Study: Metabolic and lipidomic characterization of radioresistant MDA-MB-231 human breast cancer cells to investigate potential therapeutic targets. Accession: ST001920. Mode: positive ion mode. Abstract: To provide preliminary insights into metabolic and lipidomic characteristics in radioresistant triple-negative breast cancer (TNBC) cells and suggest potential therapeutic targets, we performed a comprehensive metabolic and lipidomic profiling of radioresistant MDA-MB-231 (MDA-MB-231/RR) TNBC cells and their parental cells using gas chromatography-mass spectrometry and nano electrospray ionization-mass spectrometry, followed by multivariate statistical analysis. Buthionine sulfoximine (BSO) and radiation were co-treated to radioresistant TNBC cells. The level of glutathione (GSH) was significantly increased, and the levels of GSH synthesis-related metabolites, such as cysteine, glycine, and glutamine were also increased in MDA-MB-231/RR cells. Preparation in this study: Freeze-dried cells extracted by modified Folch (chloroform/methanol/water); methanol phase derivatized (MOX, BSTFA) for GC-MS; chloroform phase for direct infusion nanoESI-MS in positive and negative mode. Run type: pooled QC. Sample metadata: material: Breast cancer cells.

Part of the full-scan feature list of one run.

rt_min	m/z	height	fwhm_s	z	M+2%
1.63	818.0	2.7e4	3	-	-
1.63	797.6	2.0e4	3	-	-
1.63	809.3	1.9e4	3	-	-
1.63	1040.9	1.8e4	2	-	-
1.63	1033.6	1.8e4	3	-	-
1.63	678.4	1.7e4	2	-	-
1.63	797.5	2.0e4	5	-	-
1.63	480.6	2.0e4	7	-	-
1.63	750.5	1.9e4	2	-	-
1.63	597.1	1.9e4	3	-	-
1.63	1056.7	1.7e4	6	-	-
1.63	814.8	3.3e4	5	-	-
1.63	776.7	1.9e4	4	-	-
1.63	748.1	1.9e4	3	-	-
1.63	808.5	2.9e4	7	-	-
1.63	791.1	2.4e4	1	1	-
1.63	577.5	2.0e4	1	-	-
1.63	1040.3	1.9e4	3	-	-
1.64	805.4	2.4e4	2	-	-
1.64	986.5	2.1e4	8	1	-
1.64	1036.8	2.6e4	4	1	-
1.64	834.8	2.2e4	10	-	-
1.64	733.3	2.0e4	1	-	-
1.64	796.5	1.9e4	1	-	-
1.64	703.7	1.7e4	1	-	-
1.64	810.9	1.7e4	3	-	-
1.64	1041.5	2.3e4	6	-	-
1.64	812.4	2.0e4	6	-	-
1.64	685.2	1.9e4	1	-	-
1.64	576.5	2.7e4	11	-	-
1.64	810.6	2.7e4	9	-	-
1.64	842.8	2.3e4	3	-	-
1.64	1015.3	2.2e4	8	-	-
1.64	747.8	2.0e4	5	-	-
1.64	827.0	1.9e4	3	1	-
1.64	834.1	2.8e4	8	-	-
1.64	985.3	2.6e4	11	-	-
1.64	806.4	2.4e4	5	-	-
1.64	734.3	2.2e4	4	-	-
1.64	504.5	2.2e4	5	-	-
1.64	641.2	2.1e4	8	-	-
1.64	641.5	1.8e4	2	-	-
1.65	790.8	2.3e4	1	-	-
1.65	926.6	2.1e4	1	-	-
1.65	607.8	2.0e4	5	-	-
1.65	612.6	1.8e4	2	-	-
1.65	808.4	1.8e4	2	-	-
1.65	720.6	3.5e4	2	-	-
1.65	832.6	2.6e4	3	-	-
1.65	796.0	2.4e4	10	-	-
1.65	824.9	2.3e4	3	1	-
1.65	805.6	1.8e4	1	-	-
1.65	843.5	1.9e4	5	-	-
1.65	749.4	1.7e4	1	-	-
1.65	785.3	3.3e4	3	-	-
1.65	821.1	3.1e4	3	-	-
1.65	624.5	2.2e4	1	-	-
1.65	687.2	2.1e4	12	-	-
1.65	607.0	2.0e4	6	-	-
1.65	805.9	2.0e4	5	-	-
1.65	670.2	1.9e4	4	-	-
1.65	733.1	1.9e4	3	-	-
1.65	565.2	1.8e4	8	-	-
1.65	835.8	1.7e4	4	-	-
1.65	610.1	3.0e4	6	-	-
1.65	721.4	2.7e4	7	-	-
1.65	1033.1	2.7e4	3	-	-
1.65	797.2	2.1e4	8	-	-
1.65	744.5	2.1e4	3	1	-
1.65	894.7	2.1e4	6	-	-
1.65	791.4	2.0e4	4	-	-
1.65	826.8	1.7e4	6	-	-
1.65	675.6	1.7e4	2	-	-
1.66	532.2	3.1e4	5	-	-
1.66	625.2	2.5e4	8	-	-
1.66	986.1	2.5e4	13	1	-
1.66	790.3	2.2e4	3	-	-
1.66	599.0	2.1e4	2	-	-
1.66	770.4	1.9e4	2	-	-
1.66	1015.3	1.8e4	5	-	-
1.66	704.5	2.3e4	5	-	-
1.66	735.5	2.3e4	9	-	-
1.66	628.0	2.1e4	2	-	-
1.66	576.2	2.0e4	3	-	-
1.66	820.8	3.4e4	6	-	-
1.66	820.4	3.2e4	6	-	-
1.66	774.7	2.6e4	9	-	-
1.66	1008.7	2.4e4	3	-	-
1.66	747.5	2.2e4	9	-	-
1.66	797.2	2.1e4	4	-	-
1.66	834.7	2.1e4	3	-	-
1.66	986.0	1.9e4	3	1	-
1.66	686.1	1.9e4	11	-	-
1.66	897.1	1.8e4	3	-	-
1.66	616.9	1.8e4	6	-	-
1.66	610.7	3.6e4	11	-	-
1.66	799.9	3.1e4	4	-	-
1.66	578.2	3.1e4	7	-	-
1.66	594.2	2.8e4	1	-	-
1.66	627.0	2.4e4	11	-	-
1.67	578.9	3.3e4	2	1	-
1.67	798.7	3.2e4	3	-	-
1.67	816.5	3.1e4	5	-	-
1.67	822.8	2.3e4	15	-	-
1.67	504.6	2.2e4	5	-	-
1.67	614.5	2.0e4	7	-	-
1.67	585.2	1.7e4	2	-	-
1.67	1072.6	1.7e4	3	-	-
1.67	777.3	2.0e4	9	-	-
1.67	1039.4	1.9e4	1	-	-
1.67	763.6	1.8e4	4	-	-
1.67	623.6	1.8e4	7	-	-
1.67	616.6	1.8e4	5	-	-
1.67	944.4	1.8e4	2	-	-
1.67	734.6	3.0e4	3	-	-
1.67	794.5	2.2e4	9	-	-
1.67	1044.1	2.1e4	2	1	-
1.67	719.6	2.0e4	10	-	-
1.67	616.1	1.9e4	8	-	-
1.67	590.6	1.8e4	2	-	-
1.67	768.5	2.8e4	5	-	-
1.67	805.5	2.3e4	1	1	-
1.67	757.7	2.0e4	3	-	-
1.67	716.4	2.0e4	1	-	-
1.67	1042.0	1.9e4	1	-	-
1.67	828.6	1.8e4	5	-	-
1.67	685.1	2.4e4	9	-	-
1.67	1034.7	2.2e4	7	-	-
1.67	782.8	2.2e4	1	-	-
1.67	596.7	1.8e4	2	-	-
1.67	622.9	1.8e4	10	-	-
1.68	614.9	2.9e4	3	-	-
1.68	823.0	2.1e4	10	-	-
1.68	832.1	2.0e4	4	-	-
1.68	1169.4	1.9e4	4	-	-
1.68	1019.8	1.8e4	1	-	-
1.68	781.4	1.7e4	3	-	-
1.68	822.6	2.4e4	7	-	-
1.68	624.9	2.3e4	4	-	-
1.68	1038.4	2.1e4	5	-	-
1.68	532.2	3.6e4	4	-	-
1.68	895.7	3.4e4	6	-	-
1.68	823.0	2.7e4	7	-	-
1.68	703.5	2.5e4	11	-	-
1.68	677.2	2.4e4	4	-	-
1.68	1072.1	2.1e4	4	1	-
1.68	562.6	1.9e4	3	-	-
1.68	744.7	1.9e4	1	1	-
1.68	584.8	1.8e4	1	-	-
1.68	508.7	3.4e4	4	-	-
1.68	1036.5	2.9e4	4	1	-
1.68	615.3	2.6e4	1	-	-
1.68	776.1	2.4e4	2	-	-
1.68	792.5	2.1e4	3	-	-
1.68	599.6	1.8e4	2	-	-
1.68	609.1	3.6e4	10	-	-
1.68	810.5	2.4e4	6	-	-
1.68	687.4	2.1e4	1	-	-
1.68	1168.6	1.8e4	1	-	-
1.68	812.6	1.8e4	8	-	-
1.68	579.9	1.7e4	3	-	-
1.69	762.6	3.0e4	2	-	-
1.69	718.6	2.6e4	8	-	-
1.69	746.7	2.4e4	2	-	-
1.69	748.5	2.2e4	3	-	-
1.69	827.9	1.9e4	3	-	-
1.69	766.2	1.8e4	3	-	-
1.69	813.3	1.8e4	3	-	-
1.69	820.4	3.2e4	1	-	-
1.69	895.4	3.2e4	4	-	-
1.69	592.9	3.0e4	10	-	-
1.69	612.9	2.9e4	5	-	-
1.69	896.9	2.4e4	6	-	-
1.69	772.7	2.3e4	9	1	-
1.69	683.9	2.1e4	3	1	-
1.69	825.6	2.0e4	10	-	-
1.69	809.4	2.0e4	5	-	-
1.69	484.7	2.0e4	3	-	-
1.69	796.7	2.2e4	4	-	-
1.69	640.1	2.1e4	4	-	-
1.69	1037.0	1.7e4	2	-	-
1.69	1014.3	3.0e4	8	-	-
1.69	895.2	2.6e4	1	-	-
1.69	624.3	2.1e4	7	-	-
1.69	676.7	1.9e4	4	-	-
1.69	1037.6	2.7e4	3	-	-
1.69	718.4	2.7e4	9	-	-
1.69	1008.6	2.4e4	3	-	-
1.69	775.4	2.4e4	3	-	-
1.69	780.4	2.1e4	4	-	-
1.69	721.8	1.7e4	2	-	-
1.70	1035.3	2.2e4	6	-	-
1.70	684.1	2.2e4	12	-	-
1.70	704.4	2.0e4	5	-	-
1.70	774.9	1.9e4	1	-	-
1.70	912.9	1.9e4	1	-	-
1.70	735.5	2.4e4	9	-	-
1.70	834.3	1.9e4	6	-	-
1.70	772.7	2.1e4	8	-	-
1.70	1033.7	1.8e4	6	-	-
